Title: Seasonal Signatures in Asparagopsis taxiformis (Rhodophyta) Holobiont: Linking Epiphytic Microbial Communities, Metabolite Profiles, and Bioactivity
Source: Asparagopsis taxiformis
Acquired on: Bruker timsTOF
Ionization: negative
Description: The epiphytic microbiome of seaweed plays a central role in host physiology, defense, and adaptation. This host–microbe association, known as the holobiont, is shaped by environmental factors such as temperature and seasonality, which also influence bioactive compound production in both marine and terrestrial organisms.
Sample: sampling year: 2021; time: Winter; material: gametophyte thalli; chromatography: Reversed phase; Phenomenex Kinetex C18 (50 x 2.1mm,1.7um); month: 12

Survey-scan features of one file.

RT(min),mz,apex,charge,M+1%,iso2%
0.17,156.9434,1.1e3,-,-,-
0.29,346.8478,1.2e3,-,-,-
0.32,162.9599,1.1e3,-,-,-
0.51,227.2017,1.1e3,-,-,-
0.54,312.8234,1.4e3,-,-,-
0.57,234.9760,2.1e3,-,-,-
0.57,458.8272,1.5e3,-,-,-
0.57,144.9651,1.4e3,-,-,-
0.59,255.2332,2.3e3,-,-,-
0.59,174.9926,1.4e3,-,-,-
0.63,506.8324,1.7e3,-,-,-
0.64,288.8879,1.4e3,-,-,-
0.66,500.8150,1.2e3,-,-,-
0.68,434.8437,1.3e3,-,-,-
0.73,312.8228,1.3e3,-,-,-
0.75,172.9405,1.5e3,-,-,-
0.85,134.9236,1.2e3,-,-,-
0.87,224.9158,1.8e3,-,-,-
0.87,346.8493,1.3e3,-,-,-
0.88,264.9086,1.9e3,-,-,-
1.00,272.8838,2.0e3,-,-,-
1.12,346.8480,1.4e3,-,-,-
1.26,176.8953,1.8e3,-,-,-
1.40,160.9146,1.2e3,-,-,-
1.41,346.8483,1.2e3,-,-,-
1.81,234.9759,1.6e3,-,-,-
1.82,162.9600,1.3e3,-,-,-
1.88,143.9156,2.1e3,-,-,-
1.91,346.8475,1.4e3,-,-,-
1.98,255.2332,1.3e3,-,-,-
2.15,156.9433,1.5e3,-,-,-
2.34,255.2332,1.6e3,-,-,-
2.39,288.8869,1.1e3,-,-,-
2.49,176.8955,1.3e3,-,-,-
2.56,134.9235,1.8e3,-,-,-
2.56,174.9923,1.4e3,-,-,-
2.65,288.8876,1.2e3,-,-,-
2.66,346.8468,1.4e3,-,-,-
2.68,272.8838,1.3e3,-,-,-
2.84,176.9356,1.2e3,-,-,-
